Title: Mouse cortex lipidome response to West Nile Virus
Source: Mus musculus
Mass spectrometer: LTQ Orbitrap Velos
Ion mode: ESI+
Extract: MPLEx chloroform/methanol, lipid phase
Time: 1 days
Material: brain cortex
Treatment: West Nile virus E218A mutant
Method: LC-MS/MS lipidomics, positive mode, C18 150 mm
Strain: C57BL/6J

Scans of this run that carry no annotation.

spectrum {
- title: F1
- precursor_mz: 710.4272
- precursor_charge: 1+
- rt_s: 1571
#m/z (Th);abundance
179.0861;39
184.0043;21
264.2976;66
285.3368;35
315.3859;180
411.1490;64
443.1722;102
542.2084;87
560.2549;62
568.2983;44
569.5537;66
571.6298;16
586.5332;116
589.5769;41
590.3116;22
598.4442;41
611.5413;34
612.5172;284
637.4490;602
638.4691;228
648.2551;26
651.4362;73
652.3357;140
666.3480;81
667.3801;90
668.5709;19
674.5656;117
691.6790;22
692.6121;317
693.4221;90
710.4277;1000
}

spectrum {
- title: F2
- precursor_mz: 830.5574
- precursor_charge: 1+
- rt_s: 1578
#m/z (Th);abundance
183.9691;167
185.1054;12
496.3066;90
526.4171;12
609.9155;10
645.2595;18
653.5480;10
660.5801;12
662.4604;19
663.3860;12
671.7780;54
672.7241;25
674.4913;23
689.4856;96
690.5371;114
732.6010;34
743.5500;29
771.4977;35
787.4790;17
794.5990;208
798.6661;12
812.5457;1000
813.4767;55
}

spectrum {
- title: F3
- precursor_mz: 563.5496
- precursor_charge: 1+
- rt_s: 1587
#m/z (Th);abundance
152.9695;45
224.0764;48
264.0980;44
265.2130;55
281.2164;58
282.2458;1000
311.2669;63
314.9236;68
327.2809;65
334.2194;145
335.3858;124
341.2891;113
342.2685;178
343.2115;45
367.2817;49
374.3138;49
396.3651;42
401.1083;99
422.4465;43
431.9410;40
469.2638;82
473.5259;54
475.1650;43
483.5529;63
491.4562;53
500.1384;109
505.4747;96
506.2134;69
507.4864;80
513.3597;42
518.3548;212
520.4369;103
531.3405;57
545.4125;661
546.5989;70
554.4051;49
}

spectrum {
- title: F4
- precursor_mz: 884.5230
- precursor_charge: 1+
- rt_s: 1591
#m/z (Th);abundance
91.0538;33
95.0857;47
97.1003;31
104.1071;25
107.0855;47
109.1008;31
119.0857;33
127.9423;22
131.0862;40
137.8397;21
147.0798;31
155.0106;51
155.0845;31
184.0728;1000
185.0783;41
257.2701;24
290.7503;26
306.1718;25
341.3039;340
342.3064;46
359.1389;41
438.0307;25
465.2384;53
513.2299;74
681.5154;54
699.5229;68
701.4639;78
717.4470;108
761.2883;23
797.5053;561
805.1904;26
828.4777;24
866.0360;24
}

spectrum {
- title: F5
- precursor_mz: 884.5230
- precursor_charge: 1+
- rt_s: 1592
#m/z (Th);abundance
184.1151;23
341.4047;22
495.2381;14
603.2230;14
616.4218;22
624.6755;42
660.5155;14
663.5382;26
681.5389;100
698.5619;16
699.5618;324
703.6426;22
712.4547;21
717.5520;76
720.5165;14
725.4725;15
736.7450;14
743.6351;90
761.6393;39
768.6917;20
779.7737;22
782.6567;17
783.5210;16
786.5232;26
797.4790;692
822.6862;15
823.5558;16
825.3531;184
826.6818;25
840.5638;13
841.5873;50
848.5651;185
849.5146;17
852.6224;58
866.5502;1000
867.7566;31
}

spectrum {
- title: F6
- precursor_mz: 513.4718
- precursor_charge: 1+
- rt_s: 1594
#m/z (Th);abundance
142.9751;93
208.9569;158
230.2254;627
249.2645;84
279.2170;124
300.1923;107
309.1722;82
313.2698;59
320.2225;81
341.3134;61
351.1826;86
365.2140;63
367.3703;97
370.1991;77
386.3824;58
387.6829;94
423.2164;150
425.0935;66
428.0342;223
431.1520;293
434.2825;73
435.0793;70
439.6896;124
440.7210;92
450.5157;67
452.2722;413
453.2478;147
456.5384;60
457.2214;98
467.4258;167
468.4845;359
469.4075;119
477.4511;107
484.2079;177
495.3694;1000
496.5365;371
}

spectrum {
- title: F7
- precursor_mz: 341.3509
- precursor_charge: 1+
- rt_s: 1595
#m/z (Th);abundance
83.0459;115
94.9912;128
97.1071;70
109.0140;100
111.0570;141
125.0359;103
139.1006;78
151.1403;78
154.0995;72
171.0967;154
182.1920;100
183.0602;191
186.9959;245
205.1133;74
209.0529;111
211.9678;117
219.1570;122
225.1116;87
241.0179;134
253.1093;124
259.0163;179
265.0781;88
267.2299;354
269.1240;384
280.2651;110
281.1436;258
285.3179;1000
286.8639;88
296.1895;166
305.3210;170
313.3440;238
323.3085;793
324.2258;235
326.0430;110
327.2702;134
339.2892;306
}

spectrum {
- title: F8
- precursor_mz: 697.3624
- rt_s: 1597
#m/z (Th);abundance
99.0785;17
109.1007;23
117.0905;26
120.9659;88
162.0132;18
266.1070;17
279.0226;26
333.2903;19
341.3011;22
351.0231;18
418.9194;19
435.4172;18
435.9956;19
440.5324;19
525.1804;39
555.4006;55
556.4008;73
577.5181;285
599.4995;317
637.3029;1000
638.2975;76
653.3777;88
654.3825;60
655.6273;21
}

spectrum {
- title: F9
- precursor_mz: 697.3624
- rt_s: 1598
#m/z (Th);abundance
189.1470;43
271.1962;43
355.1133;55
356.1366;104
363.4233;47
364.2750;53
385.1397;60
413.1108;62
416.3846;41
428.4747;41
440.4277;102
477.5537;39
513.4410;113
522.6256;47
525.4191;42
527.7441;75
555.5264;123
571.5886;65
573.5317;130
574.6261;105
575.4650;147
577.4711;88
578.5577;52
598.5801;44
599.5178;1000
611.3439;143
623.4669;75
625.6309;44
637.2717;58
638.4762;80
653.4155;120
654.4833;134
655.5449;251
678.4288;119
679.5264;242
680.4753;289
}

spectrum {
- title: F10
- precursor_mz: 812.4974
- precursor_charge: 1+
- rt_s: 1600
#m/z (Th);abundance
91.0539;25
93.0700;26
95.0489;23
95.0853;32
105.0702;21
109.0650;20
109.1005;22
110.0217;27
120.9658;109
121.1013;21
123.1162;18
125.0002;23
131.0852;22
143.0858;18
161.0958;17
184.0728;1000
185.0762;24
189.0914;24
207.9974;695
266.2836;90
313.2731;101
339.2878;38
341.3051;41
364.2595;59
382.2338;31
418.2598;25
449.2477;25
605.5480;149
627.5363;66
629.4182;41
629.4905;65
653.4744;46
671.4919;70
725.3735;39
753.4128;45
794.4971;33
}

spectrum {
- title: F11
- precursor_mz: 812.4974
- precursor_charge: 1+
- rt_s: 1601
#m/z (Th);abundance
183.9719;31
208.0063;125
313.3181;58
364.2081;32
392.3599;27
449.3655;39
476.4764;30
528.3278;34
529.3165;33
572.2432;40
605.6313;131
627.5548;82
629.5680;26
646.0385;21
653.5513;70
668.4005;21
671.5518;270
672.4219;22
689.5586;49
696.2604;22
712.4452;30
714.4688;186
715.5842;21
725.4960;162
751.4467;65
752.4988;32
753.4130;507
754.4346;31
758.6309;28
768.5861;31
769.4020;86
776.4862;163
790.3641;21
794.4792;1000
795.1749;30
795.9196;23
}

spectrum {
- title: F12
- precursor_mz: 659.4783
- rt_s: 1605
#m/z (Th);abundance
229.8889;30
251.8914;31
297.3364;33
333.9938;28
341.3794;33
377.7782;28
385.3433;34
394.3134;33
442.3241;30
444.3911;24
505.5993;25
516.7327;54
518.4278;44
525.1590;186
532.5611;43
534.5502;26
585.7183;25
607.4800;42
629.6135;84
642.6619;106
651.4932;1000
652.4326;32
}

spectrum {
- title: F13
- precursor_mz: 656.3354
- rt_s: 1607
#m/z (Th);abundance
147.0218;237
159.1101;93
192.9933;133
203.1907;203
215.2513;107
255.3003;175
297.2868;81
301.1028;94
313.3244;126
317.2497;178
318.1355;126
327.1366;257
333.1171;107
341.3913;284
344.1664;132
388.1731;187
390.1892;101
406.3534;186
447.4243;85
456.3746;95
503.4464;161
510.3699;135
515.4726;139
532.4845;75
550.5824;133
558.6014;209
570.9376;109
576.4618;460
595.8840;111
597.3885;189
600.3151;291
610.6528;233
613.3820;396
620.4457;82
638.3939;1000
639.3472;570
}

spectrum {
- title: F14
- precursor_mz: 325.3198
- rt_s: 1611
#m/z (Th);abundance
95.1171;43
97.0868;28
109.1487;41
121.0183;22
123.0730;16
135.1111;22
149.0272;49
157.0982;27
167.2184;41
177.1432;22
179.2005;38
183.1873;21
185.0136;19
197.2094;253
199.1736;20
209.0985;23
211.1183;38
213.2180;30
215.1594;40
225.1111;60
233.2692;40
243.0965;25
247.1942;23
251.2706;66
253.2678;18
264.9939;71
271.1615;29
277.0320;17
279.1783;20
280.2072;21
281.0836;48
289.2598;167
305.2173;30
307.2664;1000
308.2022;52
309.3176;21
}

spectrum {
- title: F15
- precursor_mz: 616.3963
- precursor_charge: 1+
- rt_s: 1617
#m/z (Th);abundance
332.2748;21
337.0241;64
349.1789;55
365.2907;70
392.3361;1000
493.2902;21
504.2706;66
531.1788;26
544.4897;175
559.3323;36
560.1300;23
599.2742;35
}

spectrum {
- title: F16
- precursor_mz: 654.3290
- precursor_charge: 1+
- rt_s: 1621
#m/z (Th);abundance
155.0019;194
160.0006;211
164.1454;109
185.0289;140
201.0835;282
215.9528;353
228.0186;279
230.9337;124
245.0965;423
269.1883;297
271.1002;102
281.2210;183
288.0236;188
310.1034;152
319.2780;337
340.1912;283
341.2383;403
370.2324;674
388.1849;713
416.1102;420
451.3846;127
461.4475;219
506.3378;166
513.4109;148
525.0380;351
530.3442;589
567.2361;382
574.7209;477
581.4180;172
594.4219;218
595.1414;548
597.1905;366
598.3271;556
599.2888;527
622.3904;247
636.5671;1000
}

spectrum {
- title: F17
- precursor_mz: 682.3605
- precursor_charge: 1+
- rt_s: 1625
#m/z (Th);abundance
155.0246;50
183.0502;74
226.1421;61
241.0673;95
249.8434;38
254.0642;109
262.0999;75
310.0147;96
325.1078;85
341.3888;195
361.0774;97
363.2415;103
380.7545;57
381.3696;71
389.9655;80
397.4802;76
416.1850;194
425.4162;229
441.2666;73
447.5060;93
460.4429;54
490.5643;98
521.8507;99
535.7487;72
542.5923;84
585.7491;47
600.9659;177
602.6464;63
606.6398;84
623.2663;124
626.2950;135
627.2277;62
640.4560;37
664.3511;113
665.5740;1000
666.3703;50
}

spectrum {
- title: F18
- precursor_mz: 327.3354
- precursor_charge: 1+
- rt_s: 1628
#m/z (Th);abundance
81.0788;39
97.0779;134
109.1219;56
111.1324;52
123.0372;46
138.0873;21
163.8447;16
165.1184;29
167.1257;17
171.0842;28
175.0047;130
180.1454;32
189.1310;17
225.1927;23
227.1588;21
237.1845;47
241.1826;19
243.1771;50
245.2708;18
250.8863;1000
253.3045;330
255.1597;60
262.1578;29
267.2254;155
268.3365;31
271.2671;480
279.3303;49
281.2974;534
282.3039;96
283.1697;32
285.0622;72
291.1755;35
297.1426;47
299.2974;66
309.2563;348
310.3390;89
}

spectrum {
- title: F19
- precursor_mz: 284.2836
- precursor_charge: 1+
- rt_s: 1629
#m/z (Th);abundance
111.0499;20
112.0219;19
124.0508;19
128.1463;26
129.1263;23
135.0382;21
137.0866;31
140.0953;24
142.1216;27
142.9976;19
149.1164;27
150.0723;28
152.0702;27
156.1427;24
157.1454;28
163.1516;22
164.0826;41
165.1877;18
166.1425;22
171.1318;25
178.1632;23
185.1624;39
192.1011;26
193.2079;20
199.1410;57
200.2446;22
213.1989;34
214.2190;19
227.1571;31
228.2075;26
247.1351;74
248.1938;538
249.1789;530
265.2915;25
266.2311;885
267.2339;1000
}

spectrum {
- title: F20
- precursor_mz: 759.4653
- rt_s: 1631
#m/z (Th);abundance
184.0212;36
217.1189;122
219.0945;227
281.0015;72
282.0697;65
341.3058;24
430.1197;27
466.3452;23
468.1588;370
477.3361;25
503.0115;54
504.1004;79
524.2516;1000
556.5137;52
564.2998;33
566.6313;21
573.7338;49
574.3959;103
605.5741;135
618.5728;91
627.6732;29
630.1473;803
630.8444;23
658.3113;25
674.3336;29
685.3585;24
686.3210;167
699.4911;26
701.5046;71
714.6875;23
716.4363;20
723.4727;38
727.4517;34
741.3782;396
742.4292;194
759.4647;174
}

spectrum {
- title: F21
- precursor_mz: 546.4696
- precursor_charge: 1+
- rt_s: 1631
#m/z (Th);abundance
104.1068;249
124.0752;1000
133.0659;152
133.0854;193
177.0905;390
184.0727;399
190.0876;142
212.8703;147
225.0992;142
251.7350;174
256.9781;159
278.0771;416
285.1375;135
334.1664;153
339.2881;219
347.2206;176
357.2972;532
381.3313;182
393.3368;256
411.3461;946
438.0035;162
443.7630;152
448.0851;160
483.3985;255
487.2761;323
506.5200;217
}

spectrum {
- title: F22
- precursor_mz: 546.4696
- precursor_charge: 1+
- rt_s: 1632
#m/z (Th);abundance
206.0601;13
278.0435;49
411.3601;15
483.3610;1000
487.2137;17
501.3514;588
502.0069;27
510.4402;17
528.4169;64
529.4615;126
}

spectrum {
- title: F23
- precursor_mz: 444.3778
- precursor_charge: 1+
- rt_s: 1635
#m/z (Th);abundance
164.1270;101
183.9667;189
195.0259;100
205.0551;75
219.1068;93
222.1626;186
227.1445;175
267.1919;130
286.1655;83
300.2082;122
304.2422;98
311.2444;332
320.2621;70
322.3432;77
325.4037;165
326.1282;79
335.1300;130
356.3511;356
368.2961;187
370.3935;193
375.4006;126
380.8626;108
381.4640;126
384.3306;81
386.9568;87
393.2581;167
394.2635;182
399.2840;638
401.1185;93
402.3087;108
409.1145;254
418.7567;93
426.2986;1000
427.3571;677
428.2225;262
429.3665;283
}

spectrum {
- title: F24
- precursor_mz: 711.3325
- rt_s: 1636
#m/z (Th);abundance
246.9773;246
251.0959;332
264.1527;111
294.1719;99
306.0024;161
341.2988;359
343.1109;174
347.4006;126
352.0446;105
367.3640;182
383.7086;229
424.3720;274
441.1803;336
442.2172;224
467.3545;342
469.3567;151
471.3130;257
527.0920;228
556.6391;286
557.4520;241
570.3654;164
586.3295;552
588.3739;143
612.5711;460
626.9719;252
630.4648;281
648.0002;126
652.2764;915
653.4219;161
666.1838;290
667.5112;1000
668.7198;101
687.7623;111
692.5059;670
693.5062;861
694.3455;167
}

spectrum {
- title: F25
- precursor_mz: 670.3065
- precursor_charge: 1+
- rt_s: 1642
#m/z (Th);abundance
147.0937;256
179.1850;257
184.0787;139
227.2549;131
231.2632;133
256.0979;95
280.2099;352
298.3589;164
322.2401;161
328.7675;350
341.4220;193
354.2433;416
383.4358;278
384.1693;148
386.4279;95
394.2736;233
402.3523;115
404.6813;106
413.4673;167
460.5535;105
483.3635;427
518.4526;248
527.3943;248
529.3829;395
530.4503;138
540.4324;674
557.6089;326
572.7797;374
611.3665;271
612.9022;139
614.3352;425
626.5289;1000
627.4991;568
651.5909;111
652.4988;191
653.9833;734
}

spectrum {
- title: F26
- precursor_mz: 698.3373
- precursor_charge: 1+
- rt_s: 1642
#m/z (Th);abundance
105.0919;11
144.8649;11
184.0728;24
196.8383;11
317.8937;10
329.0963;59
330.1004;53
341.3045;17
385.1614;18
386.1690;15
409.0612;32
410.0679;23
462.5024;11
467.4109;12
540.4047;15
541.1548;123
542.1587;300
558.4161;28
579.5287;18
597.2176;200
598.2215;1000
638.3774;34
653.2739;56
654.2836;831
656.3533;14
692.9338;12
}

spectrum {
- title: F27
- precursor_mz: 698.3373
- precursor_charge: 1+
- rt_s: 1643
#m/z (Th);abundance
175.0297;281
184.0186;446
187.1762;154
194.9517;249
239.0840;246
247.1453;253
261.1288;248
283.2112;402
304.1451;224
381.8878;270
385.2377;229
387.4313;160
407.8882;287
453.6938;407
465.4030;168
513.5193;259
531.5255;295
557.3866;416
558.5541;170
568.9573;226
579.2983;213
599.6397;229
600.5761;758
602.3051;178
610.7769;304
613.5900;176
617.2336;306
636.1757;145
640.5458;243
643.4273;446
653.1761;337
654.1766;441
656.2969;174
662.6893;204
667.5129;312
681.4371;1000
}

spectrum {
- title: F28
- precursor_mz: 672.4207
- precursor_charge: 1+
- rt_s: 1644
#m/z (Th);abundance
152.9353;15
188.1752;22
214.0780;28
252.1884;52
255.1882;116
315.2624;36
335.2822;42
350.1677;19
359.2287;65
380.0775;41
388.2835;48
398.2486;39
416.4145;51
434.1107;25
439.3838;30
444.3987;38
460.3299;44
465.8790;71
467.3264;28
508.3110;21
527.4211;16
531.4411;1000
574.6389;65
599.6345;38
614.3729;20
617.4125;74
628.3081;34
629.2348;29
630.1594;37
642.3044;70
650.3191;77
654.7332;27
}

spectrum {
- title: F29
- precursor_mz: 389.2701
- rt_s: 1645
#m/z (Th);abundance
170.0376;108
186.1812;27
205.9805;247
250.2667;45
306.1599;417
343.3260;12
372.2085;1000
373.3336;24
}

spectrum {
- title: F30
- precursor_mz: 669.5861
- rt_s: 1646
#m/z (Th);abundance
225.1335;42
233.0252;49
244.2382;34
277.1344;68
283.2909;34
298.3691;138
301.3243;107
304.9149;28
306.1871;139
313.2245;28
315.9012;117
344.3676;19
373.2822;116
392.2816;48
412.2345;89
415.1517;36
429.1420;167
431.3969;70
462.4230;47
465.5671;139
488.0499;60
501.7070;35
528.5066;64
561.5358;39
571.4716;310
583.1404;64
584.1897;97
613.4689;1000
626.2478;120
627.7181;98
630.0724;220
637.8042;321
651.5731;338
652.4341;73
}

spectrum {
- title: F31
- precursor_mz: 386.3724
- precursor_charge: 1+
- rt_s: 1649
#m/z (Th);abundance
109.0431;125
171.1178;309
188.8514;61
218.8343;273
257.2474;110
268.1136;432
274.1644;186
288.0800;155
304.1230;172
322.9073;553
329.0841;685
330.1542;906
341.1275;1000
342.2522;230
358.4004;143
368.6817;371
369.2997;900
}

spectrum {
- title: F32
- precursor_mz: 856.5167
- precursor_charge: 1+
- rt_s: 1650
#m/z (Th);abundance
183.9351;82
341.3426;47
475.4180;11
496.3466;28
504.3281;15
516.2344;10
572.1989;11
588.2615;14
661.5814;14
667.3976;10
671.5643;19
678.5615;17
679.4707;35
685.4736;16
697.5210;58
700.5891;27
715.5684;160
716.4822;51
733.5520;44
758.6178;11
759.5437;22
769.4581;70
777.4910;18
795.6842;36
796.7705;19
797.4764;44
802.5978;28
812.6515;52
813.4934;111
820.5441;160
838.5498;1000
839.2549;37
856.5117;184
}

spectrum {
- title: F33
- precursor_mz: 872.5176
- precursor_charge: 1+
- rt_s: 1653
#m/z (Th);abundance
184.0492;103
341.3674;33
464.3356;18
482.3290;19
496.4117;18
524.3309;36
599.5375;79
611.5507;30
625.5645;40
629.5327;25
637.5012;125
643.5895;50
677.5508;35
687.6332;76
712.6735;47
713.8060;47
722.4807;56
731.5538;233
734.5557;44
740.5035;27
748.5178;41
749.6434;25
752.5597;50
760.5491;111
770.6517;31
778.5958;42
784.6624;23
785.4641;254
796.5992;30
813.6852;29
818.6578;51
829.5525;69
836.5834;95
840.5748;32
854.5322;1000
855.4238;44
}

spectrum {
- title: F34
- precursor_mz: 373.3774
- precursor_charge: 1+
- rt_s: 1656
#m/z (Th);abundance
104.9230;52
106.8638;53
140.9955;45
165.1375;48
187.0961;183
191.9369;45
225.9169;53
286.0817;48
340.1748;87
357.1362;1000
369.4305;53
}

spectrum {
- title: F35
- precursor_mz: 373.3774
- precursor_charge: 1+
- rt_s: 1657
#m/z (Th);abundance
152.9359;40
169.0028;71
187.1112;661
217.2144;97
227.1180;603
247.1052;136
255.0775;77
257.1503;226
261.0897;148
299.0560;56
313.3108;95
328.3745;93
330.1136;115
331.3458;120
340.0836;57
341.1445;67
343.1759;230
355.2795;1000
}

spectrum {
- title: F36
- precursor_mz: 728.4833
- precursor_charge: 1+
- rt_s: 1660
#m/z (Th);abundance
183.9716;1000
341.2677;13
364.1023;13
365.1578;36
420.4126;20
421.4499;16
438.3683;13
444.2244;34
446.2224;53
462.5522;11
463.3792;45
466.3706;13
517.6611;13
524.5284;26
546.4912;15
557.6788;16
584.2446;14
604.6235;39
605.3827;137
607.3595;18
628.4464;17
629.5557;24
630.5187;102
643.0658;12
668.1124;21
669.6241;27
670.5961;25
684.3184;39
685.4585;102
707.9471;13
709.4015;11
710.5054;60
711.4592;43
712.3831;13
713.9962;12
719.1656;11
}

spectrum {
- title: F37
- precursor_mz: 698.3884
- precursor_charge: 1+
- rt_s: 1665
#m/z (Th);abundance
175.0520;17
191.1011;126
267.0574;28
269.0257;43
273.1259;30
357.2674;21
379.1639;38
384.3337;42
396.2226;20
405.8075;15
421.4638;19
433.2043;14
435.2206;29
442.3745;43
444.2139;35
452.2543;222
480.1200;14
508.3148;450
508.9597;122
531.6813;50
553.8845;41
557.5598;147
586.3777;98
599.6805;202
600.5491;73
611.3850;22
640.7030;34
641.8087;176
642.5114;1000
643.8749;28
652.0866;41
654.4612;21
655.5026;33
670.4936;20
679.6050;30
680.7224;179
}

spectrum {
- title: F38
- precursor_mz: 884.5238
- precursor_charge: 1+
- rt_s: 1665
#m/z (Th);abundance
91.0540;26
95.0853;31
105.0701;22
124.9996;25
131.0861;31
133.0619;23
145.1003;22
155.0099;34
155.0861;26
157.1007;20
184.0730;1000
185.0773;45
241.1932;22
261.0775;20
312.0934;22
341.3041;331
349.8372;20
354.3000;25
359.1389;25
395.3147;24
465.2354;39
481.7409;21
513.1454;28
513.2347;37
655.4937;22
681.5149;30
699.5192;86
701.4969;52
705.5334;24
717.4544;64
725.5383;28
743.5479;24
754.2630;20
797.5079;299
825.4600;23
866.4965;27
}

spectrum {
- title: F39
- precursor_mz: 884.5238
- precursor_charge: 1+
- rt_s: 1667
#m/z (Th);abundance
184.0569;17
341.3162;33
354.3325;19
421.1417;18
508.3430;17
509.4703;12
526.3401;12
623.5836;16
624.6649;73
636.2867;11
662.6764;11
663.6234;32
681.6475;76
698.6587;23
699.5719;471
700.5035;23
717.5464;60
730.5098;14
742.8522;11
743.6554;67
761.6750;49
779.4253;35
786.6202;45
797.4971;553
798.5040;13
823.5261;13
825.6689;158
826.7030;18
834.7228;15
840.7057;38
841.5781;85
848.5768;315
852.5966;59
865.4520;38
866.6011;1000
867.6971;22
}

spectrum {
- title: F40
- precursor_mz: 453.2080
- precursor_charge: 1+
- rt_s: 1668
#m/z (Th);abundance
95.1225;20
137.1693;21
141.0473;18
165.1755;18
192.2134;19
197.1304;27
215.1470;30
253.1372;30
259.1352;25
267.2284;62
278.1173;128
293.2661;26
301.2880;20
305.3116;29
311.2968;19
312.3295;104
317.3877;40
319.1705;26
325.3332;322
335.3749;74
345.3727;43
353.4081;18
356.2070;31
367.7781;27
385.3774;31
389.2633;45
393.2048;168
397.4835;33
406.3253;39
408.0663;1000
409.4238;23
411.2714;79
434.4187;69
435.3161;387
436.7678;31
444.5375;43
}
